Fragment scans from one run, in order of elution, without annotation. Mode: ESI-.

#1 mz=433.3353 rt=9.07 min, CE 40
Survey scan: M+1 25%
peak_mz height
59.0126 100
68.9441 11
74.9314 11
301.7950 14
375.0793 15

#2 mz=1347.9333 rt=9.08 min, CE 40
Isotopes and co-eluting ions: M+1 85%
peak_mz height
152.9950 72
227.2014 79
253.2177 39
255.2328 54
281.2494 54
301.7810 8
352.8459 7
363.1921 14
389.2104 9
391.2258 7
451.8770 5
617.4180 15
619.4335 12
645.4503 40
671.4683 8
673.4861 16
1130.8844 7
1347.9398 100

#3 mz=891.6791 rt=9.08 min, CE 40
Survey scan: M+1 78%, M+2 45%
peak_mz height
198.0302 28
301.7691 64
301.8118 90
421.1177 30
496.8663 30
579.1288 28
609.5190 28
699.5599 100
741.6085 63
831.6580 55

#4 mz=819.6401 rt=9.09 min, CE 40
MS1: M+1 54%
peak_mz height
89.0028 15
179.0177 15
301.7742 15
627.5191 100
748.2307 15
759.6199 51

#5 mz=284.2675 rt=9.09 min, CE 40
peak_mz height
57.5775 5
100.0564 4
115.5370 6
148.2276 6
238.1185 6
284.2675 100

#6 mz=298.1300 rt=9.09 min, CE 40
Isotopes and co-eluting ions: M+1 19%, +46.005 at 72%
peak_mz height
60.9739 30
164.0165 5
166.0324 14
182.0274 6
184.0428 100
298.1271 10

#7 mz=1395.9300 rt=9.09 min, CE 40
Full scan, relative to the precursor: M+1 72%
peak_mz height
99.0753 2
152.9948 24
155.1021 4
214.9509 4
227.2013 27
250.7333 2
253.2175 34
254.9442 6
255.2328 7
281.2483 35
301.7813 17
332.3771 2
368.3480 2
710.8513 2
1395.9290 100

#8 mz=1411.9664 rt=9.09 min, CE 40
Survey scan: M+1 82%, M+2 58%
peak_mz height
152.9950 51
227.2036 6
253.2172 49
265.2152 7
267.2320 29
279.2339 19
281.2495 40
301.7927 32
389.2106 7
483.9802 6
531.0352 7
669.4507 12
671.4703 15
683.4660 15
1146.1121 8
1411.9565 100

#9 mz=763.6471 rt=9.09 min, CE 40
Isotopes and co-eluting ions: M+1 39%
peak_mz height
59.0125 100
69.0357 7
80.0910 9
95.1032 8
102.9109 8
143.1400 7
168.8400 7
209.8803 8
301.8027 31
424.1298 9
499.5695 8
627.5186 18
717.5737 11

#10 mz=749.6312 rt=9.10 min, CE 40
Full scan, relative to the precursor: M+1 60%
peak_mz height
104.0345 90
169.0257 87
266.0400 89
405.6815 97
708.0176 100

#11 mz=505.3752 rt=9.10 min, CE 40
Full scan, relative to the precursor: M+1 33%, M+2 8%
peak_mz height
59.0125 100
301.7956 5
445.3519 7

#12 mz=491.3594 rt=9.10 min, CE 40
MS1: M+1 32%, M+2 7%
peak_mz height
52.0844 54
58.7075 73
61.5311 59
66.1128 60
67.8993 66
301.7867 100

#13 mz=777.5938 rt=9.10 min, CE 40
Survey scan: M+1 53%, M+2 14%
peak_mz height
109.1291 21
301.7975 20
337.9001 18
442.1318 21
627.5155 100
717.5660 60

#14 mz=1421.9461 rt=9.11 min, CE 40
peak_mz height
152.9948 22
157.9911 3
214.9512 2
253.2171 61
254.9435 4
281.2484 41
310.9702 2
389.2083 3
829.4421 8
1421.9460 100

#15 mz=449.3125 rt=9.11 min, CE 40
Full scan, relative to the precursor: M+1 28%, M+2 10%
peak_mz height
70.0511 44
219.1542 49
301.7671 60
301.8031 100

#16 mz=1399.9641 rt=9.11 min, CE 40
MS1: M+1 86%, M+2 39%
peak_mz height
96.9683 5
152.9948 50
253.2173 100
281.2487 62
389.2099 20
407.2204 5
417.2412 9
643.4350 6
671.4668 57
699.4968 6
727.4937 5
807.4597 6
1399.9634 93

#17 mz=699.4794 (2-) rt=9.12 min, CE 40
peak_mz height
152.9949 21
253.2174 84
254.2199 6
281.2487 100
282.2518 7
389.2104 15
417.2421 12
1117.7135 5

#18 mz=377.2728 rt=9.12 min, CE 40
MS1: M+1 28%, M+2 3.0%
peak_mz height
165.1838 24
234.8338 26
301.8034 100
346.1251 27

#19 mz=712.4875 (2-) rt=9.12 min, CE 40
peak_mz height
119.8840 4
152.9949 23
161.5155 4
253.2173 43
279.2325 37
281.2485 100
282.2525 6
307.6786 4
389.2090 8
415.2242 7
417.2428 7
453.0408 5
712.4822 4
977.0270 4
1035.6652 4
1143.7247 5

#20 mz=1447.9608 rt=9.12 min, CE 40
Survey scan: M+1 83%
peak_mz height
152.9949 22
160.8833 3
214.9519 2
237.0720 2
253.2171 33
254.8975 2
254.9436 6
279.2330 29
281.2486 38
301.7789 7
310.9738 2
444.6842 2
780.9636 2
829.4417 4
829.8346 2
855.4637 4
1447.9604 100

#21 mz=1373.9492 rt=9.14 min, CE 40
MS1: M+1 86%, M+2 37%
peak_mz height
96.9685 5
152.9948 48
227.2014 32
253.2174 52
255.2331 12
281.2486 48
363.1945 7
389.2099 11
391.2265 3
417.2411 8
617.4185 5
643.4359 5
645.4510 23
671.4669 25
673.4822 5
699.4962 5
781.4454 3
1373.9469 100

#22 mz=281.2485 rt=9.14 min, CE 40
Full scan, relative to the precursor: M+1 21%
peak_mz height
66.8928 1
281.2484 100

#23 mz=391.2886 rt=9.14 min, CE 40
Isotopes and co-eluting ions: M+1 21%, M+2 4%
peak_mz height
59.0125 100
301.7839 10

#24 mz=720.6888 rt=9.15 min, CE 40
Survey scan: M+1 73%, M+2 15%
peak_mz height
59.0126 100
69.9979 4
122.8529 4
202.1252 4
276.7762 4
301.7963 7

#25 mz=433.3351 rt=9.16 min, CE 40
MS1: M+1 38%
peak_mz height
59.0125 100
157.0692 11
296.1793 15
301.7734 24
301.8137 23

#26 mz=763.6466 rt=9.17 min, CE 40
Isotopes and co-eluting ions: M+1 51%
peak_mz height
59.0125 100
109.9493 4
120.0959 4
301.7851 36
717.5822 6

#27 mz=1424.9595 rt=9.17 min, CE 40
peak_mz height
98.8903 6
152.9948 100
253.0471 5
253.2170 92
254.2210 23
279.2336 51
281.2484 88
282.2513 15
301.7956 9
389.2094 10
415.2260 7
417.2410 9
669.4487 6
671.4646 21
697.4810 24
1424.9570 100

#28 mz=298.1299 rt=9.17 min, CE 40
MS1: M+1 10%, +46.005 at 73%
peak_mz height
60.9738 34
166.0322 13
182.0268 4
183.0108 4
184.0426 100
194.8764 5
298.1267 7

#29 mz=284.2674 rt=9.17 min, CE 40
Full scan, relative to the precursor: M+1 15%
peak_mz height
50.1669 5
50.1751 4
51.3864 5
60.9385 4
68.2206 4
102.1479 5
111.2113 5
207.2361 6
284.2677 100

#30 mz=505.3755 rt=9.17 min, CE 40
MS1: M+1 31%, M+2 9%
peak_mz height
59.0125 100
301.7732 3
445.3540 7

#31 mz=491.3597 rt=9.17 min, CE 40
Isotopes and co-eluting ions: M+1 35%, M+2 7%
peak_mz height
83.1039 22
226.0466 28
301.7813 100
448.7176 23

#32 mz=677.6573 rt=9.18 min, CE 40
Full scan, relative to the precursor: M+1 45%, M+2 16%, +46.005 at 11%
peak_mz height
59.0128 52
78.1337 19
105.3157 18
230.4976 22
301.7843 100
533.0161 20

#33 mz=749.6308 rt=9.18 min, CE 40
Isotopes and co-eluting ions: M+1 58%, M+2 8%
peak_mz height
60.8874 86
65.8936 94
75.0828 80
247.1255 99
282.8349 90
318.8158 100
341.2108 87
341.7454 95
477.7758 95

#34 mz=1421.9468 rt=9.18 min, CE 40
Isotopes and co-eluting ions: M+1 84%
peak_mz height
134.9840 2
152.9948 27
157.9914 3
214.9515 2
227.2013 2
253.2171 63
254.9440 4
279.2329 4
281.2485 44
310.9706 2
389.2106 3
829.4408 9
1421.9451 100

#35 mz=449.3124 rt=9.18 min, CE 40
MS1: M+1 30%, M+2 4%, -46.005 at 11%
peak_mz height
247.8729 46
277.0506 53
301.7841 100
330.8844 51

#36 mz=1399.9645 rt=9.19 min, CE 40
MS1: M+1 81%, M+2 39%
peak_mz height
96.9684 6
152.9948 59
227.2011 4
253.2172 100
279.2329 5
281.2485 72
389.2100 15
407.2195 5
417.2414 10
643.4348 7
671.4666 45
699.4965 7
727.4938 4
807.4596 5
1399.9639 83

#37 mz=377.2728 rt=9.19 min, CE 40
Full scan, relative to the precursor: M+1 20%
peak_mz height
54.9146 21
96.8954 23
105.1454 22
179.9461 27
301.7825 100

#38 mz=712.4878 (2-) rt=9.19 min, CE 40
peak_mz height
152.9948 19
253.2172 49
279.2330 40
280.2368 3
281.2484 100
282.2532 7
301.7767 7
389.2094 9
415.2259 9
417.2386 11
712.4939 3
1143.7365 4

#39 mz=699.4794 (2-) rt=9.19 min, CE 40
peak_mz height
96.9688 3
152.9948 18
253.2172 71
254.2208 6
255.2352 3
281.2486 100
281.2835 6
282.2527 7
301.7862 3
389.2106 14
417.2408 16
886.4685 3
1117.7064 4

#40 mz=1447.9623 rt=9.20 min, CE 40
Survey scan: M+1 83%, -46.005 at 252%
peak_mz height
134.9838 1
152.9948 22
160.8812 3
160.8982 1
214.9508 2
253.2172 29
254.9435 4
279.2329 24
281.2485 37
301.7916 2
310.9698 2
389.2090 2
417.2460 1
829.4396 4
855.4595 2
1447.9619 100

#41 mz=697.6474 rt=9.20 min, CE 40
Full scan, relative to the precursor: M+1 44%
peak_mz height
59.0126 16
61.9871 100
301.7703 6
301.8045 4

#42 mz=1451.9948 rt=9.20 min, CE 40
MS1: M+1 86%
peak_mz height
152.9948 59
253.2170 26
279.2328 66
281.2484 62
305.2491 12
389.2090 5
415.2248 15
417.2418 9
433.2377 3
441.2390 4
671.4673 12
695.4647 5
697.4821 43
699.4983 5
723.4999 11
753.5071 3
833.4776 3
1451.9929 100

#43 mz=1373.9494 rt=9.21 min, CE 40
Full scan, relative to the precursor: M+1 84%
peak_mz height
96.9682 9
152.9948 46
227.2012 30
253.2180 49
255.2323 17
281.2482 47
301.7798 14
363.1933 6
389.2115 10
417.2436 5
617.4163 4
643.4336 9
645.4498 25
671.4673 25
673.4827 6
699.4949 7
1136.0673 5
1373.9495 100

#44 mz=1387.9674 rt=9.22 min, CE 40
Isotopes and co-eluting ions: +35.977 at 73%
peak_mz height
96.9686 16
152.9948 100
227.2019 23
241.2174 35
253.2173 66
254.2219 12
267.2339 27
269.2494 12
281.2487 66
282.2527 15
389.2093 11
645.4603 12
659.4665 11
660.4760 10
671.4697 19
672.4731 15
686.4831 10
1241.7871 11

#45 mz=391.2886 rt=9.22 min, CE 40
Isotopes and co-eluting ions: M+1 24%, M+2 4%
peak_mz height
59.0125 100

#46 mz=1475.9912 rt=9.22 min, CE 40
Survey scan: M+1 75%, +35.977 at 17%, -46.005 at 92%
peak_mz height
152.9950 37
253.2173 10
254.2216 3
254.9425 4
279.2331 29
280.2359 5
281.2482 47
282.2516 7
301.7968 4
303.2331 4
305.2483 5
415.2203 5
417.2406 10
697.4795 7
699.4921 6
719.4666 6
721.4843 9
1475.9891 100

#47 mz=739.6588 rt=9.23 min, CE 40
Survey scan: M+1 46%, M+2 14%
peak_mz height
61.9870 100
301.7734 9
301.8168 6

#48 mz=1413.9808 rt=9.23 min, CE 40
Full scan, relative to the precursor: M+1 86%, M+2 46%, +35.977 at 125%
peak_mz height
152.9948 58
157.1081 4
253.2173 71
267.2330 45
281.2488 56
295.2651 4
301.7861 3
389.2100 11
403.2251 7
407.2209 5
417.2400 7
657.4583 4
671.4673 34
685.4819 32
727.4895 3
821.4858 4
1177.1971 3
1413.9810 100

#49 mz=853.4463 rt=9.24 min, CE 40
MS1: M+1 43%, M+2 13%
peak_mz height
61.9870 100
139.1234 5
205.8626 7
229.0614 6
301.7999 11
414.2815 6
708.6601 5

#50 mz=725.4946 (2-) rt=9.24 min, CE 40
peak_mz height
124.1904 5
143.2837 5
152.9954 17
232.0367 5
253.2173 30
279.2323 36
281.2487 100
282.2529 10
301.7779 6
305.2495 19
347.7417 6
415.2292 6
417.2436 15
612.1653 5

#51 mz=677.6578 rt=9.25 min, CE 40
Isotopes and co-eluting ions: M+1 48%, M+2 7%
peak_mz height
59.0127 23
64.9124 15
65.0413 16
70.0714 16
88.1249 15
301.7758 25
421.4247 33
543.9715 17
677.6670 100

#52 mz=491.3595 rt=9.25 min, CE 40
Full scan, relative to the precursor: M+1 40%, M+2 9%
peak_mz height
73.8889 11
95.0647 11
111.1050 11
195.8624 11
301.7968 100
306.6954 12
379.2162 11
486.0780 11

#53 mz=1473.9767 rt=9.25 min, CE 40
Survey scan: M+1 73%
peak_mz height
134.9841 2
152.9950 26
214.9510 3
253.2172 19
253.2451 2
254.9434 6
279.2330 25
281.2486 42
301.7863 2
305.2493 11
310.9709 2
829.4300 3
855.4552 3
881.4828 3
1473.9757 100

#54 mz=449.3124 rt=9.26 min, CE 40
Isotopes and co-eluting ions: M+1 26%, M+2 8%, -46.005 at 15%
peak_mz height
82.9522 19
154.9789 26
240.1749 22
301.7837 100
446.4129 25

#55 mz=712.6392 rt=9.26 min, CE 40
peak_mz height
63.9645 11
78.9577 17
120.8815 11
152.9946 13
253.2169 41
279.2336 44
281.2485 100
301.7962 91
432.4750 11

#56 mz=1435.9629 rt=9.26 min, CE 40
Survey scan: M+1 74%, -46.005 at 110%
peak_mz height
106.9540 3
152.9949 30
199.9853 3
214.9524 3
253.2174 40
254.9457 5
267.2331 33
281.2486 40
295.2629 5
301.7679 3
370.4573 3
386.1563 3
459.9946 3
714.8162 3
829.4431 5
843.4619 5
1435.9600 100

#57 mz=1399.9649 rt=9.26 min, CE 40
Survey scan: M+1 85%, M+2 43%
peak_mz height
96.9683 6
152.9950 56
227.2004 7
253.2174 87
255.2325 6
279.2333 9
281.2488 67
389.2097 17
407.2220 6
417.2404 11
643.4353 9
645.4515 5
671.4672 50
697.4791 4
699.4973 7
727.4959 4
807.4611 4
1399.9634 100

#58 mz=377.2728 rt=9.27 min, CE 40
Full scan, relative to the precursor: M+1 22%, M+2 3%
peak_mz height
81.6548 22
138.9633 21
151.6546 21
171.5307 21
227.0354 22
301.7930 100
346.5029 22

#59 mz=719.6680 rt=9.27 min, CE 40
peak_mz height
301.7970 100
420.4214 76
435.2230 55
645.2562 72
645.3845 55
676.6584 84

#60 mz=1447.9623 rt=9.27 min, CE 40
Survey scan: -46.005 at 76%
peak_mz height
152.9948 20
160.8817 4
227.2007 1
253.2173 28
254.9448 4
255.2315 1
279.2330 20
281.2486 39
301.7950 2
305.2488 2
361.9742 1
829.4442 4
855.4567 3
1447.9623 100

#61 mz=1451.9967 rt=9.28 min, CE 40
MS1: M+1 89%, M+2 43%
peak_mz height
152.9948 55
253.2172 33
279.2331 34
281.2486 65
305.2487 21
389.2102 6
415.2262 8
417.2411 11
433.2367 2
435.2509 3
441.2407 6
671.4665 18
695.4662 10
697.4819 22
699.4984 10
723.4984 19
833.4700 3
1451.9948 100

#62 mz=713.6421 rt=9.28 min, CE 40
peak_mz height
51.4081 62
60.2805 67
67.7256 68
89.3294 70
115.7861 68
123.2985 69
139.5000 68
177.1098 89
289.0513 76
301.7931 100

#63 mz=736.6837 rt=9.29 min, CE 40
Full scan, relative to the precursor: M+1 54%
peak_mz height
59.0125 80
237.2224 9
301.7895 27
377.3806 14
420.4203 27
436.4186 4
552.1753 4
676.6620 100

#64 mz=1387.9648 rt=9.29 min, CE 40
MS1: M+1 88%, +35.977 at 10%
peak_mz height
96.9684 6
152.9949 57
227.2010 21
241.2177 22
253.2175 39
255.2336 9
267.2332 24
281.2490 59
301.7896 7
389.2097 6
417.2419 8
631.4377 6
645.4533 13
659.4702 15
671.4625 15
685.4926 10
699.4949 6
1387.9639 100

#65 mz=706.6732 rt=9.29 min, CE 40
peak_mz height
59.0127 29
139.0813 19
231.9833 20
253.2164 93
267.2319 30
281.2492 100
296.2028 20
301.7934 28
436.0236 21

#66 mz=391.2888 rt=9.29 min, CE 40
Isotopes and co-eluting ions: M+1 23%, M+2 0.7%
peak_mz height
59.0125 100

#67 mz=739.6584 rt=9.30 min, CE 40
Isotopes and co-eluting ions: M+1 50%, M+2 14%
peak_mz height
61.9870 100

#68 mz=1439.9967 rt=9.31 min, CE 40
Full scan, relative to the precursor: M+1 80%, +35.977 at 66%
peak_mz height
152.9951 68
159.9984 4
253.2173 23
267.2329 36
279.2332 44
281.2489 61
295.2646 8
301.8025 5
403.2232 7
415.2278 7
417.2406 11
671.4623 6
683.4647 4
685.4827 23
697.4842 22
699.4967 3
711.4973 7
1439.9965 100

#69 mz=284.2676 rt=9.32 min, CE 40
peak_mz height
52.2933 4
57.9687 4
74.2973 5
107.4640 4
112.9455 5
205.5932 5
216.4118 5
284.2675 100

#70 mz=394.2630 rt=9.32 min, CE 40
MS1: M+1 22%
peak_mz height
61.9871 100
90.7513 22
103.5968 19
107.3516 23
252.1321 21
301.7987 40

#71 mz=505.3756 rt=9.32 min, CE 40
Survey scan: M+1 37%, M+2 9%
peak_mz height
59.0125 100
301.7692 5
301.8089 5
445.3546 10

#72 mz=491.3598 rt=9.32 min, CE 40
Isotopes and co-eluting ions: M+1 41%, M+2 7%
peak_mz height
82.9610 10
289.9520 12
301.7937 100
338.3740 11
391.3154 12

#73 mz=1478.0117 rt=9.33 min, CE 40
peak_mz height
152.9949 62
253.2185 6
279.2333 50
281.2486 74
301.7847 17
305.2139 3
305.2492 33
307.2635 6
415.2250 12
417.2408 12
435.2501 3
441.2388 8
697.4820 26
699.4978 9
721.4853 9
723.4981 27
723.6350 3
1478.0094 100

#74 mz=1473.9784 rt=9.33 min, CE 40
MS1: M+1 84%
peak_mz height
152.9950 27
214.9524 2
253.2172 23
254.9447 5
279.2328 20
281.2485 57
301.7969 2
305.2488 15
881.4764 3
1043.0730 2
1473.9772 100

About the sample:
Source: Homo sapiens; Rickettsia parkeri
Mass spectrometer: Thermo Q Exactive HF hybrid Orbitrap
Treatment: Rickettsia parkeri infection
Time: 4 days
Material: A549 cells
Strain: A549
Project: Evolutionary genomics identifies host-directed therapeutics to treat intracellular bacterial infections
